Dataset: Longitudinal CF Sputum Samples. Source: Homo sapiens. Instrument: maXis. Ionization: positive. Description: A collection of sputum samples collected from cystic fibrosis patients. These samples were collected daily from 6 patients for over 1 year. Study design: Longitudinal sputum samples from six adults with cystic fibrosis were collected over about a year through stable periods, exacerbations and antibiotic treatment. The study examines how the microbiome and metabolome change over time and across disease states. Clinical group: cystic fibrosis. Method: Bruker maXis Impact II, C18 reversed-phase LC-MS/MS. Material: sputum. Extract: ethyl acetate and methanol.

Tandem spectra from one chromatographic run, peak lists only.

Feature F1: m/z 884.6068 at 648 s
mz: 305.977; ab: 8
mz: 811.617; ab: 7
mz: 812.616; ab: 5
mz: 865.996; ab: 5
mz: 880.717; ab: 7
mz: 884.611; ab: 100

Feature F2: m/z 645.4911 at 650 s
mz: 177.088; ab: 100
mz: 178.093; ab: 9
mz: 193.120; ab: 25
mz: 265.174; ab: 40
mz: 266.183; ab: 13
mz: 309.203; ab: 34
mz: 325.227; ab: 10
mz: 337.237; ab: 17
mz: 469.349; ab: 8
mz: 470.346; ab: 11

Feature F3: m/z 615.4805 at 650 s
mz: 104.113; ab: 8
mz: 149.055; ab: 8
mz: 166.090; ab: 10
mz: 177.088; ab: 100
mz: 178.094; ab: 12
mz: 179.109; ab: 10
mz: 193.121; ab: 29
mz: 309.202; ab: 26
mz: 337.234; ab: 39
mz: 469.353; ab: 39

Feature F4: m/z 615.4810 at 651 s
mz: 177.087; ab: 100
mz: 178.090; ab: 7
mz: 193.120; ab: 19
mz: 265.174; ab: 5
mz: 309.203; ab: 9
mz: 337.236; ab: 20
mz: 338.224; ab: 5
mz: 381.265; ab: 5
mz: 469.352; ab: 21
mz: 497.387; ab: 10

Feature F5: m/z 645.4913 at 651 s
mz: 177.088; ab: 100
mz: 177.160; ab: 6
mz: 179.103; ab: 6
mz: 193.117; ab: 22
mz: 265.178; ab: 8
mz: 266.188; ab: 6
mz: 286.143; ab: 8
mz: 309.202; ab: 18
mz: 337.235; ab: 38
mz: 469.353; ab: 19

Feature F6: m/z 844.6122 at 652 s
mz: 184.073; ab: 100
mz: 185.090; ab: 7
mz: 323.121; ab: 8
mz: 325.125; ab: 6
mz: 785.553; ab: 8
mz: 786.536; ab: 12
mz: 787.564; ab: 14
mz: 842.511; ab: 7
mz: 842.674; ab: 6
mz: 844.614; ab: 12

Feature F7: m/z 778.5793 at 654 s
mz: 146.981; ab: 10
mz: 184.074; ab: 100
mz: 185.076; ab: 16
mz: 361.272; ab: 7
mz: 387.285; ab: 15
mz: 389.306; ab: 19
mz: 599.496; ab: 10
mz: 721.470; ab: 6
mz: 723.495; ab: 14
mz: 775.633; ab: 10

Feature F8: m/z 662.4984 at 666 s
mz: 177.087; ab: 13
mz: 265.141; ab: 8
mz: 324.222; ab: 7
mz: 331.103; ab: 9
mz: 391.218; ab: 7
mz: 420.300; ab: 9
mz: 438.240; ab: 8
mz: 550.366; ab: 12
mz: 659.597; ab: 9
mz: 662.501; ab: 100

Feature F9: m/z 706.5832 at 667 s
mz: 184.072; ab: 100
mz: 185.078; ab: 11
mz: 186.083; ab: 5
mz: 243.156; ab: 5
mz: 246.148; ab: 5
mz: 265.267; ab: 12
mz: 339.293; ab: 6
mz: 340.294; ab: 7
mz: 564.553; ab: 5
mz: 706.584; ab: 8

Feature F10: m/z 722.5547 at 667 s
mz: 184.073; ab: 100
mz: 185.076; ab: 9
mz: 361.273; ab: 6
mz: 720.584; ab: 6
mz: 722.554; ab: 74

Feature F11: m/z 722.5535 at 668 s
mz: 184.073; ab: 100
mz: 185.076; ab: 7
mz: 361.271; ab: 5
mz: 578.531; ab: 3
mz: 720.588; ab: 5
mz: 722.555; ab: 68

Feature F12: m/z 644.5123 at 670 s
mz: 213.076; ab: 100
mz: 250.252; ab: 13
mz: 252.271; ab: 14
mz: 262.255; ab: 22
mz: 264.268; ab: 72
mz: 265.268; ab: 14
mz: 280.260; ab: 11
mz: 282.278; ab: 11
mz: 456.340; ab: 12
mz: 535.324; ab: 15

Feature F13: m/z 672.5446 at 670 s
mz: 184.074; ab: 100
mz: 184.105; ab: 6
mz: 185.076; ab: 12
mz: 213.101; ab: 7
mz: 263.242; ab: 6
mz: 370.357; ab: 8
mz: 669.583; ab: 21

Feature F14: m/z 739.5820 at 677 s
mz: 184.073; ab: 90
mz: 185.075; ab: 13
mz: 308.148; ab: 28
mz: 309.152; ab: 9
mz: 326.157; ab: 12
mz: 361.269; ab: 8
mz: 438.292; ab: 8
mz: 601.520; ab: 14
mz: 683.501; ab: 14
mz: 737.476; ab: 100

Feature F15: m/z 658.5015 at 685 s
mz: 225.067; ab: 4
mz: 432.234; ab: 5
mz: 435.253; ab: 4
mz: 544.357; ab: 12
mz: 545.352; ab: 6
mz: 546.378; ab: 26
mz: 547.385; ab: 7
mz: 655.484; ab: 6
mz: 656.482; ab: 47
mz: 658.497; ab: 100

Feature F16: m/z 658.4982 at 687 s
mz: 225.073; ab: 8
mz: 265.124; ab: 4
mz: 432.237; ab: 7
mz: 434.248; ab: 8
mz: 544.352; ab: 7
mz: 545.364; ab: 4
mz: 546.374; ab: 30
mz: 547.390; ab: 5
mz: 656.480; ab: 28
mz: 658.497; ab: 100

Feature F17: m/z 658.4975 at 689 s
mz: 228.100; ab: 2
mz: 265.122; ab: 2
mz: 416.236; ab: 3
mz: 435.252; ab: 2
mz: 544.363; ab: 2
mz: 546.374; ab: 16
mz: 547.376; ab: 8
mz: 597.379; ab: 2
mz: 656.483; ab: 11
mz: 658.497; ab: 100

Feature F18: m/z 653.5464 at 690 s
mz: 164.107; ab: 5
mz: 192.139; ab: 18
mz: 218.142; ab: 4
mz: 236.125; ab: 5
mz: 236.148; ab: 5
mz: 264.122; ab: 100
mz: 264.168; ab: 5
mz: 265.130; ab: 18
mz: 280.119; ab: 6
mz: 282.134; ab: 32

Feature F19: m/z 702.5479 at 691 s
mz: 135.123; ab: 5
mz: 184.073; ab: 100
mz: 185.077; ab: 7
mz: 237.116; ab: 4
mz: 264.267; ab: 8
mz: 279.268; ab: 8
mz: 337.271; ab: 24
mz: 338.274; ab: 17
mz: 339.290; ab: 20
mz: 522.518; ab: 10

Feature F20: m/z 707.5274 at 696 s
mz: 184.072; ab: 100
mz: 280.262; ab: 6
mz: 362.205; ab: 7
mz: 393.279; ab: 6
mz: 436.298; ab: 7
mz: 439.283; ab: 10
mz: 464.519; ab: 6
mz: 550.404; ab: 9
mz: 594.387; ab: 7
mz: 707.525; ab: 30

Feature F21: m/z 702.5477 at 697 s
mz: 177.086; ab: 7
mz: 184.072; ab: 100
mz: 193.122; ab: 4
mz: 279.263; ab: 5
mz: 280.267; ab: 5
mz: 337.231; ab: 10
mz: 337.270; ab: 12
mz: 339.287; ab: 18
mz: 364.260; ab: 9
mz: 425.317; ab: 4

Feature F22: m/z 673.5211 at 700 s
mz: 177.086; ab: 100
mz: 178.088; ab: 12
mz: 184.075; ab: 40
mz: 193.121; ab: 18
mz: 263.177; ab: 10
mz: 265.181; ab: 37
mz: 337.234; ab: 95
mz: 409.287; ab: 10
mz: 425.323; ab: 13
mz: 497.383; ab: 11

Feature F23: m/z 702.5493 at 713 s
mz: 121.098; ab: 7
mz: 135.121; ab: 10
mz: 184.074; ab: 100
mz: 337.274; ab: 46
mz: 338.277; ab: 13
mz: 339.290; ab: 66
mz: 340.294; ab: 21
mz: 364.267; ab: 12
mz: 373.104; ab: 6
mz: 561.526; ab: 9

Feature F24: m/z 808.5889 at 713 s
mz: 146.982; ab: 22
mz: 184.073; ab: 100
mz: 605.553; ab: 8
mz: 625.522; ab: 16
mz: 627.541; ab: 11
mz: 749.506; ab: 16
mz: 750.517; ab: 10
mz: 751.527; ab: 20
mz: 806.554; ab: 9
mz: 808.581; ab: 39

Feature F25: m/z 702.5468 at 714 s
mz: 179.188; ab: 8
mz: 184.076; ab: 100
mz: 185.078; ab: 9
mz: 266.280; ab: 8
mz: 279.267; ab: 13
mz: 311.254; ab: 8
mz: 337.271; ab: 37
mz: 339.288; ab: 46
mz: 364.256; ab: 27
mz: 699.465; ab: 9

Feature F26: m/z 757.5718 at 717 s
mz: 184.073; ab: 100
mz: 185.079; ab: 5
mz: 757.574; ab: 22

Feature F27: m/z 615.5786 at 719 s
mz: 157.143; ab: 5
mz: 189.115; ab: 6
mz: 240.116; ab: 7
mz: 599.451; ab: 7
mz: 613.345; ab: 12
mz: 615.582; ab: 100

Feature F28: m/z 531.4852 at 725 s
mz: 118.084; ab: 10
mz: 135.973; ab: 7
mz: 264.265; ab: 6
mz: 283.265; ab: 6
mz: 284.277; ab: 7
mz: 323.187; ab: 6
mz: 391.330; ab: 8
mz: 419.304; ab: 7
mz: 529.341; ab: 6
mz: 531.488; ab: 100

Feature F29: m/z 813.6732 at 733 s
mz: 146.981; ab: 18
mz: 184.072; ab: 100
mz: 185.077; ab: 4
mz: 605.545; ab: 9
mz: 626.520; ab: 4
mz: 627.539; ab: 6
mz: 751.529; ab: 8
mz: 809.588; ab: 4
mz: 810.589; ab: 10
mz: 811.610; ab: 11

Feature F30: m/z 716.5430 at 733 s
mz: 124.999; ab: 3
mz: 184.073; ab: 100
mz: 577.522; ab: 10
mz: 579.525; ab: 3
mz: 608.415; ab: 6

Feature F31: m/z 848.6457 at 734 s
mz: 184.071; ab: 100
mz: 186.074; ab: 8
mz: 327.161; ab: 6
mz: 346.173; ab: 6
mz: 625.536; ab: 8
mz: 723.494; ab: 9
mz: 788.545; ab: 7
mz: 844.435; ab: 8
mz: 845.608; ab: 9
mz: 848.648; ab: 12

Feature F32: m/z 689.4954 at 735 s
mz: 80.950; ab: 8
mz: 99.041; ab: 9
mz: 184.076; ab: 15
mz: 239.057; ab: 12
mz: 448.227; ab: 8
mz: 465.239; ab: 18
mz: 577.371; ab: 24
mz: 578.373; ab: 12
mz: 579.375; ab: 12
mz: 689.496; ab: 100

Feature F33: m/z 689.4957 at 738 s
mz: 125.008; ab: 6
mz: 139.036; ab: 6
mz: 181.087; ab: 5
mz: 439.227; ab: 5
mz: 577.368; ab: 20
mz: 578.375; ab: 15
mz: 579.382; ab: 6
mz: 686.148; ab: 7
mz: 687.308; ab: 6
mz: 689.494; ab: 100

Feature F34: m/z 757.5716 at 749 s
mz: 184.073; ab: 100
mz: 185.074; ab: 4
mz: 338.277; ab: 4
mz: 363.294; ab: 4
mz: 757.569; ab: 30

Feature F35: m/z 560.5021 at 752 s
mz: 131.079; ab: 3
mz: 165.083; ab: 4
mz: 178.169; ab: 3
mz: 179.110; ab: 3
mz: 318.239; ab: 3
mz: 351.212; ab: 3
mz: 558.447; ab: 4
mz: 560.503; ab: 100

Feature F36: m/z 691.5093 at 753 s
mz: 184.075; ab: 13
mz: 465.240; ab: 5
mz: 467.281; ab: 4
mz: 577.373; ab: 19
mz: 578.372; ab: 7
mz: 579.379; ab: 9
mz: 689.418; ab: 5
mz: 689.495; ab: 100
mz: 689.591; ab: 6
mz: 691.514; ab: 86

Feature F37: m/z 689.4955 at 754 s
mz: 169.062; ab: 6
mz: 184.069; ab: 6
mz: 197.082; ab: 4
mz: 241.071; ab: 6
mz: 242.069; ab: 4
mz: 465.240; ab: 4
mz: 577.369; ab: 20
mz: 578.363; ab: 6
mz: 579.373; ab: 5
mz: 689.496; ab: 100

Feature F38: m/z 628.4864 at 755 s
mz: 175.071; ab: 7
mz: 227.087; ab: 7
mz: 233.110; ab: 7
mz: 235.095; ab: 8
mz: 260.059; ab: 10
mz: 295.159; ab: 6
mz: 313.167; ab: 8
mz: 560.498; ab: 100
mz: 561.503; ab: 27
mz: 562.499; ab: 12

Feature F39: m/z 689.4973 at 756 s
mz: 135.116; ab: 5
mz: 169.072; ab: 6
mz: 184.068; ab: 6
mz: 241.069; ab: 6
mz: 313.269; ab: 7
mz: 321.165; ab: 6
mz: 560.521; ab: 6
mz: 577.373; ab: 21
mz: 605.550; ab: 6
mz: 689.498; ab: 100

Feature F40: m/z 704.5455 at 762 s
mz: 184.073; ab: 100
mz: 286.145; ab: 43
mz: 304.156; ab: 13
mz: 322.167; ab: 15
mz: 339.286; ab: 19
mz: 388.276; ab: 10
mz: 434.289; ab: 20
mz: 462.286; ab: 23
mz: 574.406; ab: 9
mz: 704.538; ab: 21

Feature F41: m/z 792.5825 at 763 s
mz: 184.073; ab: 100
mz: 185.075; ab: 7
mz: 735.523; ab: 9
mz: 736.534; ab: 5
mz: 788.620; ab: 4
mz: 789.615; ab: 5
mz: 790.610; ab: 4

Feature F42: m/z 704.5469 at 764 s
mz: 184.073; ab: 100
mz: 190.122; ab: 15
mz: 245.120; ab: 8
mz: 304.157; ab: 13
mz: 322.164; ab: 52
mz: 339.287; ab: 22
mz: 350.162; ab: 11
mz: 434.295; ab: 11
mz: 462.284; ab: 19
mz: 704.557; ab: 15

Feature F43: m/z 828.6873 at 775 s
mz: 184.073; ab: 100
mz: 339.285; ab: 7
mz: 535.366; ab: 6
mz: 645.475; ab: 10
mz: 767.472; ab: 6
mz: 768.493; ab: 9
mz: 769.468; ab: 12
mz: 770.465; ab: 7
mz: 824.657; ab: 10
mz: 826.660; ab: 10

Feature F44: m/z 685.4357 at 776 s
mz: 137.094; ab: 7
mz: 167.982; ab: 7
mz: 184.075; ab: 9
mz: 220.153; ab: 8
mz: 313.276; ab: 7
mz: 317.213; ab: 11
mz: 412.299; ab: 8
mz: 415.817; ab: 8
mz: 554.269; ab: 8
mz: 685.434; ab: 100

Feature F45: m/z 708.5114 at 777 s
mz: 184.073; ab: 100
mz: 185.082; ab: 11
mz: 495.272; ab: 13
mz: 551.322; ab: 20
mz: 607.393; ab: 34
mz: 608.389; ab: 29
mz: 639.498; ab: 13
mz: 663.457; ab: 14
mz: 664.456; ab: 13
mz: 706.570; ab: 9

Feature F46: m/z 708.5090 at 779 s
mz: 184.074; ab: 68
mz: 495.270; ab: 26
mz: 551.326; ab: 82
mz: 552.333; ab: 16
mz: 553.341; ab: 13
mz: 607.388; ab: 87
mz: 608.389; ab: 30
mz: 609.404; ab: 10
mz: 663.455; ab: 100
mz: 664.456; ab: 21

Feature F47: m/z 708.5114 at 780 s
mz: 184.073; ab: 29
mz: 495.264; ab: 40
mz: 496.265; ab: 19
mz: 551.327; ab: 98
mz: 552.337; ab: 23
mz: 607.390; ab: 100
mz: 608.397; ab: 35
mz: 663.452; ab: 98
mz: 664.457; ab: 34
mz: 665.458; ab: 14

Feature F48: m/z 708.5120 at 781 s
mz: 184.074; ab: 16
mz: 495.268; ab: 52
mz: 496.267; ab: 13
mz: 551.329; ab: 91
mz: 552.334; ab: 34
mz: 607.391; ab: 99
mz: 608.395; ab: 38
mz: 663.454; ab: 100
mz: 664.458; ab: 39
mz: 665.463; ab: 19

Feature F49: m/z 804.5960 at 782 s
mz: 146.982; ab: 12
mz: 184.072; ab: 100
mz: 619.483; ab: 6
mz: 625.524; ab: 23
mz: 749.511; ab: 32
mz: 750.509; ab: 8
mz: 758.520; ab: 8
mz: 761.548; ab: 6
mz: 801.651; ab: 14
mz: 802.537; ab: 6

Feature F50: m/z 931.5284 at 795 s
mz: 184.074; ab: 32
mz: 286.989; ab: 22
mz: 305.006; ab: 10
mz: 324.999; ab: 9
mz: 508.129; ab: 9
mz: 654.553; ab: 12
mz: 655.551; ab: 9
mz: 657.568; ab: 9
mz: 796.634; ab: 11
mz: 931.522; ab: 100

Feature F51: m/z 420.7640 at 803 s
mz: 124.998; ab: 32
mz: 163.015; ab: 38
mz: 181.029; ab: 23
mz: 211.935; ab: 25
mz: 213.955; ab: 37
mz: 311.161; ab: 29
mz: 335.167; ab: 100
mz: 353.180; ab: 36
mz: 355.202; ab: 28
mz: 361.188; ab: 28

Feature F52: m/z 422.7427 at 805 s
mz: 163.013; ab: 29
mz: 184.075; ab: 30
mz: 269.976; ab: 22
mz: 333.157; ab: 30
mz: 335.169; ab: 100
mz: 339.222; ab: 30
mz: 355.191; ab: 50
mz: 365.195; ab: 22
mz: 375.214; ab: 24
mz: 417.310; ab: 22

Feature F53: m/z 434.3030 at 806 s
mz: 184.072; ab: 85
mz: 256.001; ab: 58
mz: 259.984; ab: 28
mz: 264.268; ab: 89
mz: 339.216; ab: 32
mz: 355.193; ab: 36
mz: 424.291; ab: 31
mz: 425.299; ab: 67
mz: 426.825; ab: 26
mz: 434.305; ab: 100

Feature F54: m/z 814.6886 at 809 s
mz: 184.072; ab: 100
mz: 627.536; ab: 21
mz: 628.541; ab: 14
mz: 629.549; ab: 40
mz: 630.557; ab: 11
mz: 631.556; ab: 11
mz: 812.678; ab: 13
mz: 812.831; ab: 8
mz: 813.182; ab: 8
mz: 814.687; ab: 16
